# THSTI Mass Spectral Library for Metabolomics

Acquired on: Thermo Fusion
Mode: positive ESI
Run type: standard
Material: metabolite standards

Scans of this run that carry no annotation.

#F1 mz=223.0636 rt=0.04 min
strong (>30%): 209.0135
medium (5-30%): 207.2075 57.9070 176.1475 142.9807 57.0450 102.0724 69.0978

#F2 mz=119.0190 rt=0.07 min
strong (>30%): 105.0035 90.9485
medium (5-30%): 108.9588 112.9949 91.0548 106.9303

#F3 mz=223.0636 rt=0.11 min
strong (>30%): 91.0580 176.0497 63.9147 52.0196 51.9713 79.9360

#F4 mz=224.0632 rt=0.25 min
strong (>30%): 209.0132 171.0899 176.1153 119.0887 194.9474

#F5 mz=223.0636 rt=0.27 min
strong (>30%): 209.0132
medium (5-30%): 175.0584 102.9166 85.9370 137.0242 86.9470

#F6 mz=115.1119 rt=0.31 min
strong (>30%): 91.0576
medium (5-30%): 96.9959 81.0009 90.9485 95.0166 93.0375
weak (<5%): 108.9589 112.8476

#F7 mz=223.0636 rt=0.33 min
strong (>30%): 209.0133
medium (5-30%): 129.9077 70.8822 58.0039

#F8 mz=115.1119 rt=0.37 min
strong (>30%): 91.0582
medium (5-30%): 96.9961 95.0167 81.0010 90.9483 92.0577
weak (<5%): 88.8809 75.9226 65.0119 105.9553

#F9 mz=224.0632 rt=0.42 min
strong (>30%): 209.0130 125.1085 86.9744 198.7780 155.1961 99.8986

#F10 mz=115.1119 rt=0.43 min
strong (>30%): 91.0576
medium (5-30%): 90.9484 95.0165 81.0008 96.9960 92.0577
weak (<5%): 93.0372 83.0495 100.0061 79.0214

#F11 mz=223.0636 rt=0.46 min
strong (>30%): 209.0136
medium (5-30%): 126.1606 60.0522 50.9677 55.0149

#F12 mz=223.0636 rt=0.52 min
strong (>30%): 209.0118 173.5196
medium (5-30%): 84.9603 58.6367 80.3459 77.1536 217.6850 146.6460 84.9573

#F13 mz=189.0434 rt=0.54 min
strong (>30%): 84.9600
medium (5-30%): 102.9709 182.1545 182.0723

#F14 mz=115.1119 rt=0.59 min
strong (>30%): 91.0582
medium (5-30%): 96.9960 95.0166 92.0615 81.0009
weak (<5%): 96.9332 89.0130 81.8970

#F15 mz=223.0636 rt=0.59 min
strong (>30%): 209.0133
medium (5-30%): 140.1103 213.1119 137.1228 192.0634 184.8706

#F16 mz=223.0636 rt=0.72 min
strong (>30%): 209.0135
medium (5-30%): 214.0173 190.0495 89.9568 91.0578 65.9771

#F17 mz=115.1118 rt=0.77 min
strong (>30%): 91.0582
medium (5-30%): 96.9960 90.9484 81.0010 95.0167 92.0576
weak (<5%): 108.9595 78.9608 57.9096 52.9860

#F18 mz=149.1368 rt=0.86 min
strong (>30%): 89.0491 88.0482
medium (5-30%): 87.0448 84.9603
weak (<5%): 121.0293 90.9482

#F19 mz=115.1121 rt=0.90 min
strong (>30%): 91.0582
medium (5-30%): 90.9485 96.9960 81.0009 108.9591
weak (<5%): 92.0575 105.1409

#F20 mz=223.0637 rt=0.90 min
strong (>30%): 209.0134
medium (5-30%): 170.9825 105.0325 209.2612

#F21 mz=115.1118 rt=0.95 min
strong (>30%): 91.0576
medium (5-30%): 96.9960 90.9483 81.0008 95.0166
weak (<5%): 92.0613 62.0129 87.8808

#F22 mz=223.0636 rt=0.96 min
strong (>30%): 209.0129 91.0578 132.1252 210.1708

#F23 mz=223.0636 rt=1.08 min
strong (>30%): 209.0135 173.5269 173.5185
medium (5-30%): 88.2393 99.3350 120.6507 65.1548 159.6674 196.1788 173.3677

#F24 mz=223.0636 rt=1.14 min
strong (>30%): 209.0125 173.5233
medium (5-30%): 132.3847 151.0293 76.6324 83.7429 126.6945 77.4244 107.0074 56.3543

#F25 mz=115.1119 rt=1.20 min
strong (>30%): 91.0582
medium (5-30%): 90.9485 96.9959 95.0165 81.0009
weak (<5%): 92.0613 92.0576 66.9683 54.9741 87.9896

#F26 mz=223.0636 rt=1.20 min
strong (>30%): 209.0135
medium (5-30%): 147.1710 66.9049 104.9075 91.0580 99.1166

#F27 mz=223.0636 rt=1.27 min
strong (>30%): 209.0134
medium (5-30%): 68.0851 101.0459 156.9724 181.9509 79.0806 71.9346

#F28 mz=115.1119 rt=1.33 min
strong (>30%): 91.0582
medium (5-30%): 96.9960 90.9485 81.0009 93.0373 95.0166
weak (<5%): 95.1319

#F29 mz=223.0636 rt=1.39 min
strong (>30%): 209.0120
medium (5-30%): 149.0242 180.1008 175.7901 98.9865

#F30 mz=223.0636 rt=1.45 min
strong (>30%): 209.0132
medium (5-30%): 163.8875 209.0027 216.8508

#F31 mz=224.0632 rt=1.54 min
strong (>30%): 209.0136 59.0206 204.0326 54.0175

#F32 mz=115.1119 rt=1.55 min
strong (>30%): 91.0576
medium (5-30%): 90.9484 96.9957 81.0007 92.0577
weak (<5%): 93.0370 95.0164

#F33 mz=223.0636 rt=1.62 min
strong (>30%): 209.0135 173.5268 173.5182
medium (5-30%): 158.0451 184.5857 162.2994 50.5803 164.4138 60.3314 51.5810

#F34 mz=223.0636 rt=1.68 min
strong (>30%): 173.5201 209.0133
medium (5-30%): 207.0332 161.3571 182.2759 91.6718 123.8425 91.8246 81.2549 52.6440

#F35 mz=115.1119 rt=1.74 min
strong (>30%): 91.0582
medium (5-30%): 90.9485 96.9960 95.0166 81.0009 108.9589 93.0373 105.0741
weak (<5%): 92.0326 100.0010

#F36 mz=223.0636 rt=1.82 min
strong (>30%): 209.0135 91.0581
medium (5-30%): 168.0655 82.9899 211.9579 56.9304

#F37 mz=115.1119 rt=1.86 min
strong (>30%): 91.0576
medium (5-30%): 95.0167 96.9959 81.0010 90.9483
weak (<5%): 108.9588 92.0612 58.0586 94.1079 60.9065

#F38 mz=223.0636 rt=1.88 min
strong (>30%): 209.0133
medium (5-30%): 156.1419 55.0471 53.9685

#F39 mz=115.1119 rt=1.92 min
strong (>30%): 91.0576
medium (5-30%): 96.9960 81.0009 90.9486 95.0165
weak (<5%): 108.9591 72.9472 81.8736 106.1170

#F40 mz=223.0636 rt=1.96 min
strong (>30%): 173.5225 209.0132
medium (5-30%): 105.8569 51.5398 50.8927 100.6366 156.5592 90.8986 56.7957 97.5860

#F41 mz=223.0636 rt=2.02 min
strong (>30%): 209.0131
medium (5-30%): 63.0595 192.1747 144.8781 87.9776 63.0618

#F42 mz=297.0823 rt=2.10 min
strong (>30%): 283.0307 266.9991
medium (5-30%): 265.0208 237.2460 225.0441 175.0077 54.9799 87.9953 192.1722 246.0728

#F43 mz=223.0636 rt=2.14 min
strong (>30%): 209.0130
medium (5-30%): 91.0582 203.8835 77.9792 139.9671

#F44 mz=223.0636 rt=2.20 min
strong (>30%): 209.0134
medium (5-30%): 91.0579 94.8891 58.0743 64.9486

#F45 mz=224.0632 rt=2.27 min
strong (>30%): 209.0129 64.8841 97.0076 60.0098 168.0561 88.1161

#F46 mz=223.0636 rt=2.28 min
strong (>30%): 173.5230 209.0135
medium (5-30%): 143.6165 69.9189 108.9460 140.6153 219.6462 68.6521 201.3941 60.2516

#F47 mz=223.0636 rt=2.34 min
strong (>30%): 209.0134
medium (5-30%): 62.0297 155.9749 91.0579 67.9938 110.8527 184.1316 178.0659

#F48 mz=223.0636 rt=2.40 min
strong (>30%): 209.0134 91.0580
medium (5-30%): 136.9428 192.9664 186.8194

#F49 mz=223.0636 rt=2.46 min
strong (>30%): 209.0133
medium (5-30%): 149.0240 215.9341 190.9851

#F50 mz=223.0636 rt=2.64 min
strong (>30%): 209.0134
medium (5-30%): 210.2568 115.0656 73.9805 86.1050 62.9823 63.0950 64.0058

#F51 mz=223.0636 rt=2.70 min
strong (>30%): 209.0132
medium (5-30%): 83.1087 165.8073 113.9764 55.9200 109.1481

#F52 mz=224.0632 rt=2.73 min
strong (>30%): 180.8751 95.9400 155.9754 70.0601 66.9758

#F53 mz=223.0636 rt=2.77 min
strong (>30%): 209.0133
medium (5-30%): 91.0581 193.1126 85.1083 163.9217 210.1966 122.0855 153.0486

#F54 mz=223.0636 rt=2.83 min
strong (>30%): 209.0134
medium (5-30%): 158.1667 57.0596 91.9392 60.0695

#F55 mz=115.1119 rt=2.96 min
strong (>30%): 91.0576
medium (5-30%): 96.9959 90.9484 95.0165 81.0008 108.9590
weak (<5%): 93.0371 103.0336 92.0614

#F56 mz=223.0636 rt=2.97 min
strong (>30%): 173.5217 209.0133
medium (5-30%): 71.9250 151.6997 68.2592 56.0241 152.7348 74.1971 58.5388 58.4236

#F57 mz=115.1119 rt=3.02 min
strong (>30%): 91.0582
medium (5-30%): 81.0010 95.0168 90.9482 96.9959
weak (<5%): 93.0373 75.9497 109.9290 108.9591 77.0394

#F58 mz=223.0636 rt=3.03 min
strong (>30%): 209.0131 91.0583 86.0935 70.0478 170.8558 168.0772

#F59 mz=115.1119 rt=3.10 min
strong (>30%): 91.0582
medium (5-30%): 96.9961 81.0011 95.0166 90.9482 93.0374
weak (<5%): 108.9590 92.0577

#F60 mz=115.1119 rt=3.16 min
strong (>30%): 91.0582
medium (5-30%): 90.9481 95.0166 96.9958 81.0008 108.9592
weak (<5%): 66.9012
